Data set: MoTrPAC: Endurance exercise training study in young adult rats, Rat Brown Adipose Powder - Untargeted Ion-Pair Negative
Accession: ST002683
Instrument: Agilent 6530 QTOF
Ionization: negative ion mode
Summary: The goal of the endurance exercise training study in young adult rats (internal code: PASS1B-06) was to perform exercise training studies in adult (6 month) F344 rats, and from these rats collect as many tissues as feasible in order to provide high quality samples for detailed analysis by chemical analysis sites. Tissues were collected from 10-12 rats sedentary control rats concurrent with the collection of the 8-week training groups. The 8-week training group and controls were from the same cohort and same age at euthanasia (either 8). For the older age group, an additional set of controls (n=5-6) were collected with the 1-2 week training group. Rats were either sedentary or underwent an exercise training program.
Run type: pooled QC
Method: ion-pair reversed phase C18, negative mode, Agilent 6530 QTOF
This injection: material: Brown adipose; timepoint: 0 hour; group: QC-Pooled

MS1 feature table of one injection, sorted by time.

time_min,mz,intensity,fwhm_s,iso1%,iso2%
2.97,196.029,4.5e3,5,-,-
2.97,211.064,2.7e3,10,-,-
2.99,287.050,4.4e3,12,-,-
2.99,409.007,2.2e3,9,-,-
3.00,368.923,2.6e3,51,-,-
3.02,505.000,2.9e3,42,-,-
3.07,492.948,2.2e3,5,-,-
3.14,236.972,5.8e3,76,-,-
3.17,207.045,9.1e3,4,-,-
3.17,334.977,2.9e3,32,-,-
3.17,387.023,2.7e3,9,-,-
3.22,340.995,4.0e3,46,-,-
3.22,412.934,2.3e3,30,-,-
3.22,436.949,2.2e3,30,-,-
3.24,316.979,5.6e3,75,-,-
3.24,232.870,4.3e3,31,-,-
3.24,410.938,3.1e3,42,-,-
3.25,352.946,2.2e3,52,-,-
3.27,498.983,3.9e3,44,-,-
3.27,416.979,3.7e3,38,-,-
3.27,434.951,3.4e3,64,-,-
3.29,422.998,4.2e3,71,-,-
3.29,598.957,3.4e3,27,-,-
3.29,494.937,2.6e3,40,-,-
3.30,576.939,2.9e3,31,-,-
3.30,580.984,2.3e3,29,-,-
3.32,516.955,4.2e3,42,-,-
3.32,814.160,4.0e3,11,36,-
3.32,440.968,2.5e3,53,-,-
3.34,492.946,2.5e3,24,-,-
3.35,1079.942,1.0e4,3,-,-
3.35,982.994,9.4e3,3,-,-
3.35,158.939,8.2e3,37,-,-
3.35,955.971,6.2e3,4,-,-
3.35,534.921,2.2e3,50,-,-
3.35,592.939,2.1e3,28,-,-
3.37,518.951,2.4e3,28,-,-
3.37,510.935,2.1e3,38,-,-
3.39,558.962,2.3e3,23,-,-
3.49,347.947,3.3e3,38,-,-
3.50,447.921,2.9e3,36,-,-
3.50,511.952,2.8e3,37,-,-
3.55,429.949,3.3e3,36,-,-
3.57,465.017,2.9e3,12,-,-
3.59,349.077,9.1e3,12,17,-
3.59,443.036,7.2e3,12,22,44
3.59,440.028,5.6e3,12,37,-
3.59,365.919,4.1e3,37,20,-
3.59,406.992,3.4e3,12,-,-
3.59,589.069,3.2e3,10,-,-
3.59,588.066,2.8e3,11,-,-
3.59,591.074,2.6e3,10,-,-
3.59,633.125,2.6e3,9,-,-
3.59,547.019,2.2e3,11,-,-
3.60,557.137,4.4e3,10,30,-
3.60,383.015,4.1e3,12,-,-
3.60,431.081,2.5e3,12,-,-
3.62,249.978,4.8e3,25,-,-
3.62,232.976,2.1e3,53,-,-
3.62,116.972,2.1e3,15,-,-
3.64,291.989,7.1e3,37,14,-
3.64,267.935,3.6e3,35,-,-
3.64,134.895,2.7e3,14,-,-
3.65,425.063,7.2e3,12,22,-
3.65,507.066,3.9e3,10,25,-
3.65,189.958,3.7e3,29,-,-
3.65,529.924,2.9e3,35,-,-
3.65,435.966,2.8e3,35,-,-
3.69,385.010,3.2e3,13,-,-
3.69,392.088,2.6e3,22,-,-
3.70,436.109,6.2e3,5,31,-
3.70,467.037,2.2e3,12,-,-
3.72,168.028,2.7e3,13,-,-
3.74,320.097,4.2e3,9,-,-
3.74,336.063,2.5e3,9,-,-
3.75,349.019,7.4e3,9,-,-
3.75,128.036,2.8e3,10,-,-
3.77,151.063,6.8e3,10,-,-
3.77,215.961,5.7e3,7,22,-
3.77,132.924,5.6e3,7,-,-
3.77,102.056,5.0e3,9,-,-
3.77,115.921,3.9e3,8,-,-
3.77,227.961,2.5e3,7,-,-
3.79,414.126,1.0e4,11,20,-
3.79,366.999,9.1e3,9,30,16
3.79,201.981,4.9e3,6,-,-
3.79,100.933,2.6e3,7,-,-
3.79,516.047,2.4e3,9,-,-
3.80,346.010,6.4e3,10,31,-
3.80,354.033,2.4e3,9,-,-
3.82,515.045,4.3e3,10,-,-
3.82,337.063,3.8e3,10,-,-
3.82,351.017,2.9e3,4,-,-
3.84,353.028,5.3e3,11,-,-
3.84,371.000,3.8e3,10,-,-
3.84,522.063,3.0e3,10,-,-
3.84,537.027,2.4e3,7,-,-
3.85,261.987,2.3e3,8,-,-
3.90,118.926,2.5e3,27,-,-
3.92,416.980,3.0e3,21,-,-
